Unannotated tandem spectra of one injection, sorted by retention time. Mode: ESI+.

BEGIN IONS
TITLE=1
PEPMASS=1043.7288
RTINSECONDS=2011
104.106 114
165.091 34
439.299 31
461.797 41
469.153 36
504.355 39
522.191 39
522.354 999
523.353 227
524.368 55
536.368 41
537.370 42
544.333 179
544.387 70
545.338 78
546.340 65
560.309 33
561.307 33
625.449 52
626.457 49
627.461 42
END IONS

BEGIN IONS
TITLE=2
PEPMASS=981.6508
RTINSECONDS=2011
104.107 114
485.264 47
522.351 31
544.338 999
545.341 354
546.343 78
END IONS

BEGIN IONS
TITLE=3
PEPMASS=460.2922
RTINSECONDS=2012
120.965 180
145.998 153
158.979 40
176.992 973
177.996 73
195.004 86
337.271 112
338.271 31
366.402 40
399.225 85
417.237 999
418.240 128
419.247 44
END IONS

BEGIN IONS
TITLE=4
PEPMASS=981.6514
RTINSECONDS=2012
104.107 199
184.074 48
485.257 74
522.359 101
523.362 34
544.336 999
544.465 31
545.341 354
546.341 97
END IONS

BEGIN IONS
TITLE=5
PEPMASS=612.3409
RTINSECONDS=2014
104.107 999
105.113 94
138.057 121
146.983 84
165.099 55
184.073 84
198.055 55
200.947 55
219.100 60
237.110 52
262.084 58
282.260 81
406.799 68
463.217 84
485.262 779
486.269 244
487.268 79
542.021 55
544.338 585
545.337 170
572.225 66
590.266 71
END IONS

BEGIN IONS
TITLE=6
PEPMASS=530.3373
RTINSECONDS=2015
104.109 109
105.069 102
107.088 95
109.100 91
119.086 195
120.968 89
121.100 79
133.100 89
135.117 95
145.099 100
146.981 77
173.021 91
184.075 79
203.177 154
216.064 79
298.262 82
327.288 86
358.305 182
365.303 109
389.304 999
390.304 223
473.262 93
END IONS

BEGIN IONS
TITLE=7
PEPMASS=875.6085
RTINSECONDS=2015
104.110 35
142.027 38
155.013 38
184.075 33
198.052 69
205.089 46
228.258 54
284.295 72
371.330 35
395.249 163
400.902 33
420.287 97
438.297 999
439.300 411
440.307 148
461.286 58
482.267 38
502.329 48
520.508 35
544.339 35
545.336 33
550.254 41
END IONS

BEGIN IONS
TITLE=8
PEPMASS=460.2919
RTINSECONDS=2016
107.969 32
120.965 154
133.033 30
145.997 92
176.993 999
195.003 173
319.264 44
337.269 160
339.271 30
399.227 75
417.238 904
418.243 138
419.251 79
END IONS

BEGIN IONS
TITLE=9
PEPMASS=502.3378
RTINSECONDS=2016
104.106 766
105.108 100
120.986 65
146.981 119
179.183 70
194.999 100
195.170 61
217.224 63
258.135 58
318.385 63
337.270 75
339.288 326
340.295 149
361.275 196
365.304 100
441.239 72
443.252 999
444.258 324
445.270 109
446.273 65
459.245 533
460.255 158
END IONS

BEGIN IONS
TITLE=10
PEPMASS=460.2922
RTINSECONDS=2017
120.943 37
120.965 162
131.070 41
135.116 34
145.997 220
159.079 41
176.992 810
177.994 39
195.001 106
203.001 32
244.928 36
263.235 32
266.288 44
319.266 56
337.270 162
399.231 97
399.780 34
416.151 37
417.237 999
418.237 254
419.242 61
460.293 34
END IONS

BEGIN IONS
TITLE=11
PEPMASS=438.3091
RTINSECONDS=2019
155.010 108
266.284 999
267.286 260
284.295 234
285.296 51
364.262 45
END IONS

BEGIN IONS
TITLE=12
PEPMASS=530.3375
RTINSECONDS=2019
104.108 166
107.086 215
109.101 157
119.085 209
120.966 271
121.099 206
123.115 160
133.101 206
159.118 150
161.129 160
175.145 137
184.073 134
203.176 183
216.064 127
358.306 307
359.319 147
365.300 418
387.296 127
389.305 999
390.308 389
473.264 189
485.269 160
END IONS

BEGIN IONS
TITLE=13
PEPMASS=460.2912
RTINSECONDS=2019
114.098 67
120.966 278
122.974 73
145.999 260
147.002 58
169.992 64
170.124 61
176.992 999
177.990 101
178.997 92
184.891 73
194.999 144
216.132 61
337.270 272
395.301 58
399.228 165
400.229 64
417.238 528
417.295 49
418.236 247
458.340 43
END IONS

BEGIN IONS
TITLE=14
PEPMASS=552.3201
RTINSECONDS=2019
95.011 64
117.959 78
120.966 109
145.998 99
164.009 97
167.978 87
184.073 87
195.003 144
389.305 246
390.312 94
411.284 106
421.206 97
422.219 64
429.303 170
430.294 83
482.260 149
491.255 196
492.262 83
509.265 999
510.273 293
550.290 137
550.654 61
END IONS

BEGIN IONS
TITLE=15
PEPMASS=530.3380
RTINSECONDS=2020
98.984 111
104.108 127
107.084 133
109.102 222
120.966 298
121.098 179
145.099 133
149.139 111
164.007 249
184.076 122
203.183 127
315.269 157
358.314 171
359.314 217
365.305 355
366.311 135
388.282 114
389.305 999
390.307 417
473.262 179
474.270 119
485.262 116
END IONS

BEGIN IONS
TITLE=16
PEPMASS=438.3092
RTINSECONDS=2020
98.986 33
111.117 31
143.028 31
155.010 49
165.146 33
242.247 37
266.134 34
266.284 999
267.289 255
284.295 420
285.298 47
319.145 31
364.256 106
365.266 47
END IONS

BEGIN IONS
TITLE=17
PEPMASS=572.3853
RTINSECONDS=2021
104.107 523
124.998 33
146.982 63
167.981 41
184.074 999
185.074 73
258.107 32
365.299 48
366.311 35
443.254 78
511.283 34
513.231 38
554.365 49
555.358 32
END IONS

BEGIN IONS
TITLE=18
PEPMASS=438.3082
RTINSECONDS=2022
98.982 31
111.119 31
119.087 34
126.088 41
136.017 42
155.011 97
165.947 36
181.157 33
203.018 31
242.245 124
266.284 999
267.020 36
267.286 207
284.296 315
285.294 63
420.290 45
END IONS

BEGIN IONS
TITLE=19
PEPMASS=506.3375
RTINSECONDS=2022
66.955 63
97.099 135
104.106 143
107.083 69
109.102 82
115.077 69
121.099 159
123.118 71
135.114 123
165.079 66
175.147 85
181.159 102
184.073 250
273.260 91
291.270 123
334.308 143
365.303 999
365.352 112
366.310 412
444.253 148
445.263 102
460.254 82
END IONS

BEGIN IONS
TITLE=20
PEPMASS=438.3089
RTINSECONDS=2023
91.071 51
107.086 42
109.100 42
130.037 45
155.011 117
156.017 42
157.056 49
221.236 42
227.265 40
242.245 119
244.132 45
257.158 51
266.284 999
266.919 44
267.288 241
268.286 44
284.294 277
285.301 69
357.200 40
373.225 40
399.259 42
431.333 45
END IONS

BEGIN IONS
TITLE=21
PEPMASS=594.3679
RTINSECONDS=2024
104.107 999
105.111 57
133.049 67
145.107 57
146.982 283
155.139 62
158.963 59
168.074 62
184.071 57
191.111 67
237.150 76
257.755 59
311.176 62
365.127 54
389.309 62
411.283 100
432.809 54
463.221 59
524.281 95
535.280 688
536.285 338
537.286 138
END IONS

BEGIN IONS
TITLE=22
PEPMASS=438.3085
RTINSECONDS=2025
98.096 57
98.985 90
103.058 57
155.010 134
184.953 57
199.061 61
204.232 57
208.132 52
223.775 54
240.230 57
242.248 97
244.272 75
245.043 52
266.284 999
267.291 214
268.292 137
284.292 408
285.296 82
291.096 57
303.144 52
309.970 54
364.262 57
END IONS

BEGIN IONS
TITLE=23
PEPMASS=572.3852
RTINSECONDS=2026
104.107 422
105.111 53
125.001 34
146.982 155
184.074 999
185.074 105
258.105 56
365.306 49
511.287 46
513.231 37
554.366 33
570.353 38
END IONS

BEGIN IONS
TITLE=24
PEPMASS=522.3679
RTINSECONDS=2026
82.898 31
87.117 31
104.107 337
105.108 32
106.050 37
125.001 37
155.012 51
157.812 34
163.147 51
167.978 49
173.022 40
184.073 999
185.077 117
186.082 45
258.113 65
265.252 61
339.290 114
363.292 37
383.248 45
445.282 46
463.219 71
481.238 51
END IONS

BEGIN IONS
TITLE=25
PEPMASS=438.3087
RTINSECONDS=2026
97.100 47
98.985 52
121.096 41
123.040 56
124.012 41
155.009 140
174.845 45
184.086 58
184.980 52
194.071 50
223.127 43
242.244 80
243.263 41
266.285 999
267.287 161
284.293 295
285.297 84
310.180 41
364.266 86
422.301 43
422.424 43
435.194 56
END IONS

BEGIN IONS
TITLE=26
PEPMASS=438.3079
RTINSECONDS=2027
98.984 34
124.014 34
155.011 141
177.089 36
185.012 34
187.160 41
216.039 34
239.126 38
242.243 86
266.284 999
267.285 256
267.329 43
284.293 184
285.298 70
330.109 39
364.256 54
365.262 52
368.291 41
386.328 38
436.286 34
438.304 32
END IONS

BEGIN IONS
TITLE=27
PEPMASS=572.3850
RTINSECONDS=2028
104.108 412
124.998 82
146.982 173
184.074 999
185.077 100
258.111 42
365.304 104
389.299 32
511.280 99
512.287 32
END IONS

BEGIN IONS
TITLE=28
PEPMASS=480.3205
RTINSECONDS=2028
104.107 252
121.101 117
123.114 61
124.999 79
149.136 87
153.913 64
156.860 59
165.166 79
167.978 84
181.026 115
184.074 217
219.206 61
240.098 168
251.159 71
251.200 61
265.248 87
308.295 92
339.289 999
340.294 120
414.769 64
421.208 97
439.218 76
END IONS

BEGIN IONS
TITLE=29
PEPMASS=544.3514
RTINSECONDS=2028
91.093 61
104.108 402
105.109 56
110.072 59
135.003 56
146.981 232
159.975 59
164.993 61
184.073 999
189.983 59
206.061 59
226.953 67
339.288 216
340.301 96
361.270 61
395.364 59
441.232 85
459.249 85
482.248 61
485.262 855
485.332 91
486.267 186
END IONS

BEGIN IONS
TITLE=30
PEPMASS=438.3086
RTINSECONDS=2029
98.096 50
98.988 100
139.111 50
142.028 60
155.012 63
155.047 50
240.234 50
242.248 181
256.257 63
265.829 60
266.284 999
267.285 378
284.294 315
285.290 47
285.314 139
297.168 89
354.144 50
364.258 89
365.271 52
381.393 52
END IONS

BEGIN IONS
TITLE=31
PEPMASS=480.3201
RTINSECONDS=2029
91.055 72
93.070 75
98.986 78
104.106 454
111.117 69
124.998 121
137.135 82
163.153 82
164.156 72
167.980 111
184.073 490
216.059 72
240.099 118
247.247 153
251.158 69
283.899 72
308.298 150
337.270 134
339.290 999
340.292 196
421.213 75
422.220 118
END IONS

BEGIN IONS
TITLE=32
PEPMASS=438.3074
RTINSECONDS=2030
85.005 44
95.085 42
98.988 42
149.136 51
155.011 110
169.971 44
181.093 53
198.052 44
199.108 51
229.151 44
237.104 44
242.245 42
243.272 57
266.283 999
267.287 266
284.295 92
285.302 121
364.258 136
420.271 40
435.290 46
END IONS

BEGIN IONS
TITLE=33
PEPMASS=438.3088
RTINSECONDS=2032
96.086 68
98.985 54
124.999 59
142.027 119
149.129 59
155.009 105
157.017 54
159.094 65
166.059 54
198.052 62
243.247 54
261.124 54
266.283 999
267.285 184
268.295 57
284.294 170
285.287 59
285.316 68
293.155 54
364.269 65
380.385 108
419.190 62
END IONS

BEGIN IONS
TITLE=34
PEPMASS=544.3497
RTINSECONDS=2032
103.038 62
104.107 577
106.114 82
107.087 72
130.066 65
132.090 75
146.983 337
183.948 85
184.074 508
339.293 141
340.301 111
342.200 72
374.190 85
441.239 79
459.239 187
484.249 65
484.967 69
485.263 999
486.269 180
487.266 82
502.152 79
502.295 69
END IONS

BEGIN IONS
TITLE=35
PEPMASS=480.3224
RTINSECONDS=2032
104.107 524
107.086 85
110.106 96
124.936 89
124.998 100
125.092 85
135.117 112
137.127 85
140.156 89
158.958 89
166.054 85
167.181 89
167.980 131
181.026 289
184.072 359
239.110 85
240.098 204
241.213 85
251.162 143
339.287 999
340.289 247
421.204 154
END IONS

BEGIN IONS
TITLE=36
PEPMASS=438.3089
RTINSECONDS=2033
92.895 57
128.108 54
132.042 54
155.014 97
156.014 54
157.019 51
197.085 62
198.055 51
215.198 57
240.175 54
242.248 67
266.102 70
266.283 999
267.292 259
284.295 313
285.300 146
346.268 67
363.802 62
364.258 105
380.385 65
381.385 59
436.434 57
END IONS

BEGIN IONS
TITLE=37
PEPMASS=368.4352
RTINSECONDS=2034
107.083 832
157.071 874
184.074 999
205.890 791
329.182 791
END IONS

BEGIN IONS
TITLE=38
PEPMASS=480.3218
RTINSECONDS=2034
91.057 90
95.086 82
104.107 266
105.066 82
107.085 161
109.104 79
112.081 101
112.123 94
124.998 183
125.132 79
173.135 82
181.027 247
184.073 374
224.075 97
240.100 142
251.158 94
271.240 82
332.190 86
337.273 109
339.288 999
340.289 483
478.331 94
END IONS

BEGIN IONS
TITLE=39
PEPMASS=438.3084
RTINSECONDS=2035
151.109 73
155.012 139
184.078 63
212.152 73
242.251 129
247.864 83
266.284 999
267.287 136
268.292 126
283.892 70
284.296 378
285.299 136
325.000 66
363.165 66
364.258 60
397.260 70
421.297 83
END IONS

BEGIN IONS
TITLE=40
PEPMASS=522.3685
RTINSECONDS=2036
104.108 364
105.108 37
125.001 68
166.066 38
167.981 48
184.073 999
185.076 92
186.075 48
258.108 71
269.241 36
339.286 118
340.290 42
352.292 31
361.269 39
383.259 33
463.220 43
504.348 59
END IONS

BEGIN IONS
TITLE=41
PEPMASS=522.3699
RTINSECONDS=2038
73.105 41
98.984 36
99.035 34
104.107 477
105.110 46
106.116 36
109.099 41
155.004 43
183.956 34
184.074 999
185.077 120
186.076 77
187.087 34
198.971 36
258.114 93
339.290 110
340.291 116
341.315 44
463.221 57
464.226 43
504.339 61
505.353 48
END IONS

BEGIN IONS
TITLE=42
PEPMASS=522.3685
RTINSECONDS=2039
104.107 267
105.110 39
155.010 52
184.074 999
185.074 97
186.080 34
258.105 57
280.023 34
293.209 32
339.288 178
352.281 65
463.218 46
504.343 55
END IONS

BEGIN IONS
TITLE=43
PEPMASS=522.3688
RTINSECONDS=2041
104.108 355
125.002 103
155.017 31
158.968 32
167.119 32
167.980 40
181.029 48
184.073 999
185.075 84
241.091 38
258.111 69
265.253 32
315.179 34
339.291 123
359.032 31
361.277 54
365.271 34
385.226 31
464.218 32
504.349 45
END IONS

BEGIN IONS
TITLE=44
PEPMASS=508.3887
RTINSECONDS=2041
97.104 61
104.107 999
105.111 103
109.098 56
111.114 82
122.025 64
125.000 109
125.130 58
158.976 95
166.059 64
167.975 56
177.089 61
184.073 936
185.074 61
185.990 69
186.074 64
265.123 77
323.110 58
365.302 143
366.306 77
447.230 109
449.237 69
END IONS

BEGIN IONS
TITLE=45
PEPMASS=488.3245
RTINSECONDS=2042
106.063 66
120.964 103
128.951 66
133.081 60
145.994 163
175.031 75
176.991 132
214.962 60
264.259 56
365.300 175
369.723 63
380.325 63
383.153 60
410.274 75
427.254 132
428.252 81
443.251 326
445.267 999
446.274 391
447.267 97
485.456 69
486.378 69
END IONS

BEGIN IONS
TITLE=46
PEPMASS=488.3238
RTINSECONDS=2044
139.078 80
143.119 73
145.996 265
158.972 73
163.149 67
176.991 393
178.003 61
186.158 80
194.997 83
274.099 64
317.294 70
325.294 61
349.282 67
365.304 274
367.307 73
427.255 236
428.256 64
443.254 259
445.269 999
446.271 185
447.254 109
485.791 70
END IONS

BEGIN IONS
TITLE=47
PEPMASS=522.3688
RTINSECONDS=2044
95.087 38
104.107 358
105.114 36
106.050 38
126.006 39
155.011 39
158.105 39
164.008 39
167.978 50
183.954 48
184.073 999
185.073 159
226.244 36
226.953 39
236.134 38
258.113 56
299.300 43
339.292 195
340.294 113
352.283 44
473.283 43
504.354 46
END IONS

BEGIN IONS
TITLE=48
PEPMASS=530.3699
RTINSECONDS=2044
104.107 544
106.110 71
120.964 95
133.084 80
146.982 128
164.013 104
195.003 113
226.952 104
244.126 71
247.229 71
304.128 83
365.305 110
370.361 80
389.311 161
429.246 68
468.246 116
471.284 999
472.285 262
473.265 259
485.265 270
486.267 211
501.004 71
END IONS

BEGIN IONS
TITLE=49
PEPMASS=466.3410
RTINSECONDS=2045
96.082 88
97.100 188
98.985 152
111.118 126
123.116 91
125.146 84
135.116 75
137.130 114
152.140 81
155.010 149
156.188 88
173.020 101
210.214 75
223.148 75
254.281 81
292.299 999
293.300 337
310.307 315
311.311 123
327.288 123
328.297 110
446.292 130
END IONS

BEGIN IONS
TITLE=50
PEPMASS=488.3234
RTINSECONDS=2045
109.102 97
120.964 194
128.953 116
145.998 77
176.990 527
185.995 85
195.000 143
228.949 85
266.280 77
363.294 112
365.303 201
366.310 85
427.253 132
428.258 81
429.229 77
443.253 523
444.259 279
445.269 999
446.276 472
447.265 132
448.261 135
488.323 112
END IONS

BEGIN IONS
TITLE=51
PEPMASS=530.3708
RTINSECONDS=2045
104.107 671
120.966 73
133.082 60
133.099 62
135.116 100
141.163 57
145.997 109
146.986 84
149.051 62
195.006 60
226.950 138
247.111 60
365.300 90
387.288 157
388.289 106
389.308 84
471.285 999
472.285 244
473.269 301
474.271 98
485.265 252
486.266 166
END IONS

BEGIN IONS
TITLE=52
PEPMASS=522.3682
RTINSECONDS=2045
104.107 385
105.110 71
106.110 46
125.001 87
137.132 77
158.958 46
164.005 48
181.026 94
182.015 40
184.073 999
185.078 131
213.077 42
247.251 46
260.042 42
265.260 48
291.137 40
339.284 135
385.272 65
420.310 40
463.221 54
482.239 75
504.350 56
END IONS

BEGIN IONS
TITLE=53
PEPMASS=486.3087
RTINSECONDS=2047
120.968 124
133.090 73
137.062 79
145.997 132
147.997 56
176.992 428
189.085 59
195.005 110
225.166 56
251.168 59
270.272 59
271.278 98
364.280 59
365.298 107
425.239 152
427.259 79
429.263 59
443.253 563
444.250 166
445.196 62
445.267 999
446.268 186
END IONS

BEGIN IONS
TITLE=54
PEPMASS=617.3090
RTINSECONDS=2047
93.068 489
121.102 425
138.056 404
158.055 425
159.091 489
165.095 446
168.071 573
177.081 425
177.113 489
186.082 531
201.122 510
220.067 425
225.190 489
226.949 999
257.273 467
345.150 446
355.298 446
466.032 467
479.279 425
489.250 425
612.374 489
615.383 425
END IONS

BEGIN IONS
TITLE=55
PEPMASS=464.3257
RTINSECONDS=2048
95.083 56
98.985 112
109.102 61
111.117 52
121.104 44
123.128 52
142.026 93
155.013 114
158.966 39
168.179 39
173.027 61
193.087 44
215.858 44
263.126 49
282.865 47
292.300 999
293.301 161
310.309 301
311.314 73
390.274 119
446.292 51
447.301 68
END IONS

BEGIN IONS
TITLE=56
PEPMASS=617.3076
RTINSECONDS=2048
104.106 476
132.996 452
138.055 452
145.956 452
158.963 832
161.101 500
177.088 999
226.951 737
243.139 476
264.273 523
265.275 642
267.101 452
273.169 571
280.875 523
293.220 523
313.195 571
345.131 500
349.234 523
397.343 595
424.289 595
426.278 571
495.241 785
END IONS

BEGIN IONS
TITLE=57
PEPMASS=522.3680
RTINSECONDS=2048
85.121 57
104.107 194
119.085 64
125.003 96
133.102 57
137.139 57
147.067 52
164.009 106
167.976 81
183.927 52
184.073 999
185.074 79
187.046 57
196.929 52
259.110 59
282.210 54
339.285 76
340.136 54
340.293 62
341.325 57
407.207 54
505.336 59
END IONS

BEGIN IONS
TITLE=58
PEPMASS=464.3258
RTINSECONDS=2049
54.946 33
98.100 31
98.984 82
107.085 49
109.101 59
110.103 45
135.114 31
142.024 42
155.010 116
168.174 31
179.182 31
182.189 30
198.077 36
263.019 34
292.247 31
292.300 999
293.304 244
310.312 370
311.316 115
327.288 45
385.296 33
390.275 53
END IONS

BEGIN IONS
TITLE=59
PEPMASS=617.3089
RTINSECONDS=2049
105.115 777
111.046 814
119.096 999
157.101 851
158.074 703
177.091 851
182.087 703
203.007 777
226.950 925
264.265 666
267.104 962
275.048 777
283.025 851
314.104 777
330.210 777
366.290 703
377.204 999
399.171 777
403.185 703
475.411 814
488.493 777
615.427 703
END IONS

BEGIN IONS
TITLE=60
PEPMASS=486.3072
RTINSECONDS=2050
120.966 388
136.042 79
137.097 76
146.000 254
176.992 762
193.875 86
194.999 130
195.025 79
195.164 76
271.263 82
309.872 110
342.299 89
363.284 134
365.299 161
366.297 103
425.246 96
427.258 295
443.253 927
444.256 117
445.268 999
446.272 247
447.292 103
END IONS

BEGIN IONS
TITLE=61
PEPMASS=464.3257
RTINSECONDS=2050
97.098 50
98.984 118
111.116 35
121.922 37
123.116 36
125.000 30
155.011 77
157.017 34
198.052 47
226.955 37
251.275 30
292.299 999
293.304 189
294.308 35
310.310 249
311.313 56
327.284 52
390.275 97
END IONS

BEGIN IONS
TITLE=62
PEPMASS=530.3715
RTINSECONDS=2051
104.107 459
105.108 49
120.966 56
144.062 31
146.981 46
164.009 45
184.078 31
195.000 52
223.834 42
226.949 61
365.308 53
366.305 50
367.318 34
389.305 78
427.258 38
469.272 74
471.284 999
472.285 383
473.285 57
485.261 175
486.263 52
530.373 52
END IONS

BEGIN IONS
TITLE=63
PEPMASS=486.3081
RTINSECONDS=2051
104.106 46
120.964 130
133.083 45
145.996 110
164.008 56
176.993 381
177.993 75
195.003 91
195.031 41
227.052 45
251.171 46
363.284 75
364.282 43
365.301 205
394.244 41
425.239 114
426.260 54
443.254 540
444.252 192
445.270 999
446.274 207
484.447 72
END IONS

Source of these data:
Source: Homo sapiens
MS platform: maXis
This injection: material: sputum; clinical group: cystic fibrosis; method: maXis instrument, HPLC
Dataset: CF sputum HPLC CF v non-CF maxis
Tags: Cystic Fibrosis
